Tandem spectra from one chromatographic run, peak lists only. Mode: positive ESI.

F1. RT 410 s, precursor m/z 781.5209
779.5137 100,
781.5195 11

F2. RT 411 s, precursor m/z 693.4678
691.4614 100,
693.4675 10

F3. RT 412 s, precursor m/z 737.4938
735.4875 100,
737.4935 11

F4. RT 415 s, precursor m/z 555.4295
255.2309 100,
537.3990 20,
256.2346 18,
555.4289 8,
538.4024 6

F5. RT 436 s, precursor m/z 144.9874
121.9651 100,
131.9595 27,
123.9696 10,
132.9653 8,
121.9960 6

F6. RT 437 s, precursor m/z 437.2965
435.3142 100,
377.2599 52,
98.9823 43,
269.2403 39,
285.2801 29,
241.2569 18,
125.0920 15,
137.1297 15,
163.1665 15,
317.2599 15,
378.2765 15,
363.1949 14,
422.3260 14,
133.0813 13,
377.3115 13,
125.1317 13,
348.2805 13,
83.0076 12

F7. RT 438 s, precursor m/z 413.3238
413.3220 100,
307.2635 6,
79.0516 3,
133.0890 3,
391.2502 2,
149.1290 2,
151.0932 2,
173.1268 2,
392.3019 2,
407.4293 2,
411.4229 2,
193.1749 2,
286.7271 2,
342.8561 2,
343.0069 2,
411.0004 2,
82.0685 2,
135.0815 2

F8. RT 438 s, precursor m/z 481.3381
283.2636 100,
479.3363 41,
89.0574 26,
284.2605 24,
133.0843 19,
177.1100 10,
481.3379 9,
109.1024 7,
283.1715 7,
83.0846 5,
478.2307 5,
134.0925 4,
129.1241 4,
221.1329 4,
265.1631 4

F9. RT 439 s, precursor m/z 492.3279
283.2624 100,
284.2649 28,
89.0584 12,
133.0851 12,
166.0887 7,
489.2793 7,
188.0996 6,
239.2334 5,
199.1678 4,
109.0999 4

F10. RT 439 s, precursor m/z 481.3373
283.2623 100,
133.0832 30,
89.0592 16,
284.2668 14,
177.1122 9,
479.3277 5,
285.2659 4

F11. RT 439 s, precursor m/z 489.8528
283.2620 100,
284.2664 22,
488.2943 15,
133.0844 10,
188.1015 6,
97.0637 5,
377.2113 5,
333.1834 4

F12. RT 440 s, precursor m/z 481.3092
481.3069 100,
283.2629 66,
89.0593 17,
133.0842 16,
284.2631 16,
177.1110 8,
239.2363 4,
221.1387 4,
87.0433 3

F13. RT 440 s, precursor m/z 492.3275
283.2628 100,
284.2656 28,
89.0577 24,
133.0840 11,
177.1109 7,
210.1154 5,
255.2312 5

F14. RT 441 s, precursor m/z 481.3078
481.3066 100,
283.2628 42,
284.2667 9,
133.0841 8,
89.0581 6,
177.1101 4

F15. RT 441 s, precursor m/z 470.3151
283.2622 100,
284.2637 17,
470.3112 10,
133.0827 8,
89.0583 5,
188.1015 5

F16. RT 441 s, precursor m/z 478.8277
283.2625 100,
284.2646 17,
89.0592 13,
133.0832 9,
239.2361 7,
470.3218 4

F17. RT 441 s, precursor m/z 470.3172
283.2623 100,
284.2647 20,
89.0583 12,
470.3178 10,
133.0836 7,
83.0858 6,
239.2346 5,
232.1355 5,
95.0829 4

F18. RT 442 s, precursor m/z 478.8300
283.2609 100,
284.2697 20,
255.2303 13,
89.0585 11,
133.0851 8,
199.1689 8,
109.0998 6,
98.9810 6,
177.1049 5,
265.1609 5,
413.2475 5,
471.3041 5,
85.1001 4,
240.2402 4

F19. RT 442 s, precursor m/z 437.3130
283.2628 100,
284.2658 31,
98.9835 19,
133.0828 18,
89.0578 17,
134.0862 16,
177.1172 10,
123.1152 10,
377.2597 9,
239.2396 8,
221.2231 7,
199.1280 5,
435.3046 5,
239.1871 5,
165.1662 5,
378.2693 5,
85.0989 5

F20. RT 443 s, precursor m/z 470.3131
283.2622 100,
470.3183 23,
467.5378 12,
144.0741 10,
133.0824 8,
240.2352 8,
81.0677 7,
284.2622 7,
397.2473 7,
239.2387 7,
351.2203 6,
264.1851 6,
99.1144 5,
117.0911 5,
285.2471 5,
425.3255 5,
83.0832 5,
175.0935 5

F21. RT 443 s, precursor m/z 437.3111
283.2612 100,
89.0576 29,
284.2673 27,
133.0838 24,
177.1102 18,
98.9834 14,
239.2385 9,
83.0842 8,
265.1699 8,
318.2420 7,
134.0870 6,
146.0924 6,
377.2598 6,
136.1089 6,
435.3135 5,
161.0666 4

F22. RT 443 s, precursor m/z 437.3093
283.2636 100,
98.9832 30,
89.0574 26,
284.2688 25,
133.0852 21,
177.1151 19,
221.1327 14,
155.1016 11,
285.2633 10,
435.2632 10,
87.0428 9,
377.2648 9,
239.2389 8,
134.0932 7,
215.9212 7,
253.8602 6,
301.2960 6,
99.1211 6

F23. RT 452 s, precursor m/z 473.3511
283.2649 100,
471.3297 58,
470.3050 18,
471.2354 13,
103.0445 10,
258.0293 9,
462.1455 9,
401.2016 8,
286.1690 7,
267.1470 7,
289.1511 6,
167.0410 5,
221.2294 5,
303.1786 5,
460.2808 5,
471.2856 5

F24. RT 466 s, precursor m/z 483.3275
481.3473 100,
483.3254 73,
79.0528 12,
87.0425 11,
481.2594 11,
283.2605 10,
200.1197 9,
449.2407 8,
165.0799 7,
463.4044 7,
476.8315 7,
433.2103 7,
439.2012 7,
287.1419 7,
335.2953 7,
463.8304 6,
481.3026 6,
183.2089 5

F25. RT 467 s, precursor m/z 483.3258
481.3465 100,
483.3321 35,
357.7766 9,
481.1341 8,
85.0643 7,
349.1674 7,
465.2786 6,
283.1752 6,
227.1936 6,
314.8031 6,
321.1525 6,
481.5534 6,
480.4150 5,
187.1290 4,
327.9915 4

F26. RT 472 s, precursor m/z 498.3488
311.2933 100,
312.2979 41,
89.0576 29,
133.0861 27,
495.8178 14,
495.3287 12,
221.1382 11,
498.3476 11,
496.3301 10,
177.1114 9,
313.3015 7,
397.2429 5,
99.8750 4,
178.1124 4,
146.0897 4

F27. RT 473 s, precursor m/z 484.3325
311.2937 100,
312.3017 21,
89.0570 10,
81.0682 9,
482.3617 8,
221.1424 6,
82.0736 5,
377.2196 5,
481.3100 5,
95.0845 5,
199.0967 5,
217.2058 5,
247.9829 5,
267.2662 5,
403.2523 5,
293.1071 4,
421.2526 4,
125.1346 4

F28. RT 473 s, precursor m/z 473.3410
311.2951 100,
312.2981 25,
133.0842 23,
89.0580 23,
177.1101 14,
313.3000 7,
81.0684 7,
471.3434 7,
227.1994 6,
155.0985 5,
85.0997 4

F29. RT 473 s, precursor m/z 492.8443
311.2943 100,
312.2996 20,
133.0854 19,
89.0577 14,
177.1116 10,
124.0806 4,
221.1375 4

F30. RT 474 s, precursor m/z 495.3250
495.3223 100,
311.2930 63,
312.2954 17,
133.0852 17,
177.1124 9,
89.0580 7,
221.1355 3

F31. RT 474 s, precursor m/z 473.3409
311.2950 100,
133.0829 22,
177.1125 17,
89.0593 16,
312.2942 12,
471.3214 6,
267.2722 5,
124.0808 5

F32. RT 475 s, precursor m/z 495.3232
495.3225 100,
311.2945 39,
312.2977 9,
133.0845 6,
177.1104 6,
89.0583 4,
85.1028 2

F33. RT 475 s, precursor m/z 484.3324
311.2939 100,
312.2980 9,
89.0562 5,
177.1138 5,
133.0849 5,
267.2590 5

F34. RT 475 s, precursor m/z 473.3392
311.2934 100,
133.0849 19,
312.2945 15,
89.0580 12,
177.1106 11,
471.3265 8,
267.2722 5,
109.0991 4,
199.1222 4

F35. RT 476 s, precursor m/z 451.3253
311.2930 100,
89.0582 67,
133.0841 42,
177.1141 17,
312.2955 16,
265.1621 8,
449.7992 8,
221.1317 7,
131.0678 5,
262.1001 5,
183.1739 5,
435.4009 4,
155.0979 4,
196.0836 4

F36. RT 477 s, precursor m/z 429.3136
311.2924 100,
89.0578 40,
312.2991 36,
133.0858 20,
177.1123 19,
227.2009 16,
427.3054 14,
415.2372 9,
422.1897 8,
80.0532 6,
296.1832 6,
196.9758 6,
85.0986 6,
268.2721 6,
129.0974 5,
267.2491 5,
81.0670 5,
221.1349 5

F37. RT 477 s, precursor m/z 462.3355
283.2636 100,
311.2906 84,
284.2585 16,
443.2483 13,
260.1212 11,
453.3738 11,
133.0600 9,
405.2747 9,
285.2794 9,
226.0140 8,
313.2951 8,
326.1759 8,
205.0949 7,
239.1484 7,
142.9967 7,
253.1091 6,
285.0052 6,
355.0699 6

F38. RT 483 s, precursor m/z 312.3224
312.3241 100,
88.0725 4,
97.1007 3,
308.0638 3,
256.2701 2,
280.3476 2,
282.2520 2,
305.2349 2,
310.3080 2,
95.0853 2,
106.0616 2,
125.1312 2,
171.1190 2,
270.3000 1,
309.8917 1

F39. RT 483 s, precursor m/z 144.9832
121.9641 100,
131.9598 65,
144.9819 25,
132.9580 6

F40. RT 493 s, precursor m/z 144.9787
121.9651 100,
131.9607 56,
144.9785 29

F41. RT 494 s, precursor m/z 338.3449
298.3112 100,
299.3165 18,
338.3421 18,
111.1125 7,
119.9530 6,
125.1326 6,
283.2741 5,
321.3233 5,
303.2997 4,
95.0859 4

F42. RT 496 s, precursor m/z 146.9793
123.9625 100,
133.9583 53,
146.9800 47,
122.9605 5,
131.9549 5

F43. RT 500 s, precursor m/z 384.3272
384.3297 100,
338.3419 22,
382.4538 17,
286.1387 12,
87.0421 10,
121.0985 10,
342.2301 8,
219.2095 8,
123.1167 7,
112.0354 7,
342.1938 7,
283.1542 6,
368.3867 6,
109.0964 6,
307.2126 5

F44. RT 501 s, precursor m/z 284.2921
284.2928 100,
233.9002 10,
243.8862 9,
241.8782 8,
229.0897 7,
199.0233 6

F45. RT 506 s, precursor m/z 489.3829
311.2921 100,
312.2964 26,
83.0847 14,
487.3309 12,
311.2401 11,
159.1218 10,
177.1127 9,
123.1138 8,
487.3845 8,
145.9652 7,
433.3232 7,
221.1411 7,
487.2970 7,
164.1052 6,
486.4962 6,
230.1271 6,
219.1111 5,
339.2338 5

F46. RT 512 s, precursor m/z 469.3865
469.3857 100,
466.5326 30,
467.5368 16,
467.3326 8,
242.2775 4,
466.3550 4,
143.1079 3,
119.0815 2,
203.1784 2,
423.3377 2,
463.4770 2,
250.2461 2,
326.2157 2,
467.7715 2,
137.1299 2,
177.1099 2,
239.0291 2,
398.1279 2

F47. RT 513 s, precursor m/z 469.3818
466.5309 100,
467.5435 42,
467.3329 19,
411.1858 17,
467.4855 16,
255.2219 16,
293.1882 16,
109.1011 15,
467.4613 14,
113.1333 13,
115.0734 13,
126.9713 13,
161.1182 12,
368.2591 12,
264.2665 12,
466.9186 12,
407.2181 11,
340.3322 11

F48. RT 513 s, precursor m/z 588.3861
227.2001 100,
588.3912 33,
585.4281 22,
233.1734 16,
586.0390 11,
586.3996 11,
115.0755 11,
255.2338 10,
311.3070 9,
585.3792 9,
175.1344 9,
228.2017 7,
405.4066 7,
131.0681 6,
197.1924 6,
267.9388 6,
183.1723 6,
117.0934 5

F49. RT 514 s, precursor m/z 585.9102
227.1973 100,
585.9017 29,
255.2300 19,
228.2091 18,
115.1067 15,
291.2222 13,
558.0197 13,
583.4230 13,
391.2373 12,
582.8793 12,
87.0417 12,
398.2588 12,
343.3414 12,
393.3045 12,
211.0034 11,
582.3564 10,
169.1016 9,
553.8609 9

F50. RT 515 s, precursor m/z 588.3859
588.3861 100,
227.1982 47,
586.4098 15,
228.2041 14,
585.9109 13,
175.1299 13,
115.1098 9,
115.0752 8,
558.0258 6,
117.0947 5,
173.1524 5,
199.1690 5,
585.3903 5,
585.5203 5,
149.1266 4,
172.1147 4,
344.7339 4,
585.8669 4

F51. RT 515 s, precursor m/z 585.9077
227.1995 100,
585.9040 48,
117.0926 17,
228.2039 15,
583.3654 13,
117.0530 12,
583.4270 12,
253.1430 10,
123.1155 10,
86.0585 9,
173.1501 9,
172.1143 7,
83.0857 7,
411.7797 7,
543.0074 6,
356.1977 6,
279.1861 6,
233.1763 6

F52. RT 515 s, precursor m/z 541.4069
541.4103 100,
283.2787 18,
87.0430 14,
538.5167 14,
311.2990 13,
359.1639 11,
320.7380 11,
261.1697 10,
539.6124 9,
241.2148 8,
283.2488 8,
383.9396 8,
538.5635 8,
104.0865 8,
186.1167 8,
107.0888 7,
142.0233 7,
223.0619 7

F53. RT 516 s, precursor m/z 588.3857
588.3851 100,
227.1986 35,
117.0903 28,
585.9019 18,
586.4031 16,
175.1054 8,
283.2546 7,
175.1261 7,
311.2936 6,
586.0216 5,
276.2055 5,
265.9405 5,
228.2027 5,
215.1255 5,
485.0821 5,
347.3340 5,
421.1574 5,
585.3869 5

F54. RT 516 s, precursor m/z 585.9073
227.1985 100,
228.2019 37,
583.4312 19,
582.3887 15,
117.0876 11,
253.1908 10,
210.8130 9,
392.9281 9,
301.1906 8,
287.9516 8,
121.0979 7,
487.3367 7,
281.3024 7,
227.2339 7,
87.0412 6,
310.2814 6,
582.8474 6,
86.0574 6

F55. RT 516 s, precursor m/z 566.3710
227.1992 100,
566.3712 59,
228.1997 16,
310.3136 15,
327.3377 11,
255.2324 10,
89.0568 9,
100.0793 9,
283.2765 8,
281.2954 6,
311.2966 5,
183.1734 5,
287.1826 5,
109.0998 5,
282.2715 5,
121.0119 5,
367.2879 5,
355.0802 5

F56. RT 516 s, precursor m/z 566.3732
566.3713 100,
227.1982 45,
310.3127 12,
228.2044 10,
311.2975 9,
183.1736 6,
563.9006 6,
299.3100 5,
204.1462 4,
117.0511 4,
255.2312 4,
563.3755 4,
281.2946 4,
301.1945 4,
563.3318 4,
175.1342 4,
359.7487 4,
282.2763 4

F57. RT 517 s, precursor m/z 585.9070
227.2004 100,
117.0882 48,
228.2045 25,
444.3703 17,
178.1129 15,
193.1304 15,
101.0935 15,
257.2410 15,
144.1060 14,
175.1273 14,
109.0982 14,
230.8256 13,
173.1531 13,
333.1848 12,
146.1134 12,
494.0075 12,
569.1653 12,
583.4933 12

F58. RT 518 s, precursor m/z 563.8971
310.3079 100,
227.1985 69,
561.3303 63,
228.2075 48,
282.2757 39,
183.1746 38,
311.3229 37,
560.3803 37,
283.2927 33,
117.0893 32,
175.1349 32,
281.1742 27,
561.2003 27,
283.2648 25,
323.2245 25,
262.2000 24,
89.0586 23,
233.7593 22

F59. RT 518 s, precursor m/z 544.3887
227.1979 100,
177.1163 13,
175.1302 11,
541.3699 10,
117.0893 9,
175.0910 9,
159.1217 9,
186.1249 9,
133.0833 8,
228.2022 7,
253.2161 7,
298.6841 7,
467.3047 6,
221.1373 6,
489.3014 6,
481.4183 6,
542.5384 5,
215.1418 5

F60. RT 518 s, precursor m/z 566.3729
566.3749 100,
282.2774 16,
227.1977 14,
310.3106 13,
563.3753 10,
228.2005 9,
311.2956 5,
175.1301 4,
557.6003 4,
509.1751 3,
560.9048 3,
127.0925 3,
174.1404 3,
199.1659 3,
99.0787 3,
424.7188 3,
163.1465 3,
359.2825 3

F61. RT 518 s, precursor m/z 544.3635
544.3597 100,
227.1992 55,
175.1319 17,
186.1219 17,
85.0993 13,
81.0255 12,
541.3558 12,
251.2170 11,
428.3036 10,
89.0583 9,
116.0761 9,
271.2008 9,
313.2866 9,
541.4050 9,
487.3168 8,
542.4138 8,
255.1867 8,
427.2659 8

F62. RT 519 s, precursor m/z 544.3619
544.3619 100,
227.2010 36,
117.0914 16,
496.8413 15,
175.1313 12,
357.1801 10,
228.1535 10,
99.0746 10,
228.2127 9,
542.5455 9,
323.2162 9,
214.0560 8,
271.2007 8,
273.1842 8,
409.2596 8,
378.1629 8,
191.1034 7,
229.2084 7

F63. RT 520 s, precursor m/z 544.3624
544.3596 100,
227.1961 9,
312.2968 9,
157.1066 8,
227.1754 6,
502.4140 6,
117.0875 5,
233.1672 5,
198.1211 5,
273.1874 5,
360.2907 5,
244.1605 5,
485.3871 5,
200.1627 5,
271.1509 5,
464.8269 5,
174.1378 5,
273.1626 5

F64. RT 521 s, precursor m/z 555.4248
555.4265 100,
227.2016 11,
187.1428 5,
469.2295 4,
151.1547 4,
553.3425 4,
162.1360 4,
177.1157 4,
215.1452 4,
552.5342 4,
190.9017 3,
87.0426 3,
117.0850 3,
541.4166 3,
306.2951 3,
371.0667 3,
511.3884 3,
349.2454 3

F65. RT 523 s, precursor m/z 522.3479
522.3452 100,
227.1995 14,
149.0473 12,
333.0876 10,
462.3117 10,
278.7982 9,
243.2800 9,
281.0530 8,
435.3693 8,
255.2290 8,
190.8996 8,
244.8501 8,
136.0535 7,
235.0471 7,
241.0977 7,
361.9868 7,
502.5341 7,
519.4809 7

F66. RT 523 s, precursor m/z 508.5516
508.5515 100,
256.2662 16,
282.2760 8,
227.1985 7,
101.0581 7,
254.2619 5,
183.1772 5,
375.2770 5,
389.2562 5,
463.7044 5,
199.1524 5,
283.1735 5,
383.4061 5,
452.2896 5,
142.0540 4,
284.2914 4,
233.1784 4,
348.2749 4

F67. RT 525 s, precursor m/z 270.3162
270.3167 100,
155.1043 8,
223.1278 8,
159.1505 7,
206.8897 6,
173.1335 5

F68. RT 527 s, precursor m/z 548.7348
117.0886 100,
175.1329 83,
233.1743 33,
311.2950 16,
508.5439 13,
146.0955 13,
255.2305 12,
320.2437 11,
546.4916 11,
545.4052 11,
190.9032 10,
296.2874 10,
309.2789 10,
487.3922 10,
149.1305 9,
137.1042 9,
529.3412 9,
89.0573 9

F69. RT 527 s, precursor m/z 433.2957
98.9822 100,
178.9994 20,
194.9954 18,
433.2969 14,
164.9820 10,
197.0138 7,
196.9739 7,
210.9886 6,
431.3512 6,
228.9979 5,
311.2982 5,
230.0431 5,
166.0903 4,
151.0768 4,
181.9723 4,
328.1288 4

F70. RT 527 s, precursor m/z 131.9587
121.9653 100,
131.9599 58,
86.0961 6,
123.9634 5

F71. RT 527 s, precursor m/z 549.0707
117.0890 100,
175.1326 82,
99.0797 27,
296.2597 23,
233.1761 22,
108.0829 21,
157.1230 19,
291.2097 18,
87.0436 17,
282.2818 16,
547.3136 15,
227.2045 12,
366.2644 12,
509.5647 9,
256.2382 9,
98.9789 9,
146.1100 9,
407.3000 9

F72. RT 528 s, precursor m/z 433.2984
98.9828 100,
433.2991 48,
194.9959 15,
431.3297 12,
179.0001 11,
135.0846 5,
210.9888 5,
164.9848 5,
267.1740 5,
268.0792 4

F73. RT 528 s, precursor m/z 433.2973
98.9823 100,
433.2964 32,
178.9980 19,
267.0950 14,
194.9924 14,
180.9778 13,
197.0118 11,
214.9816 7,
199.0121 6,
431.3686 6,
277.2146 4

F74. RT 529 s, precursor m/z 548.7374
117.0901 100,
175.1323 51,
349.2643 27,
101.0956 15,
233.1725 12,
426.3325 11,
291.2196 10,
108.0841 10,
299.3122 10,
118.0933 10,
215.1681 9,
407.8388 9,
81.0672 9,
81.0288 8,
546.3938 8,
157.1047 8,
426.3936 8,
441.8079 8

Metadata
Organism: Homo sapiens
Instrument: maXis
Study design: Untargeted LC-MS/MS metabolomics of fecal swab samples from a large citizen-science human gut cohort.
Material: feces
Extract: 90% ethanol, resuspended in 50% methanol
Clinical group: unhealthy (not otherwise specified)
Project: AmericanGut3K dataset
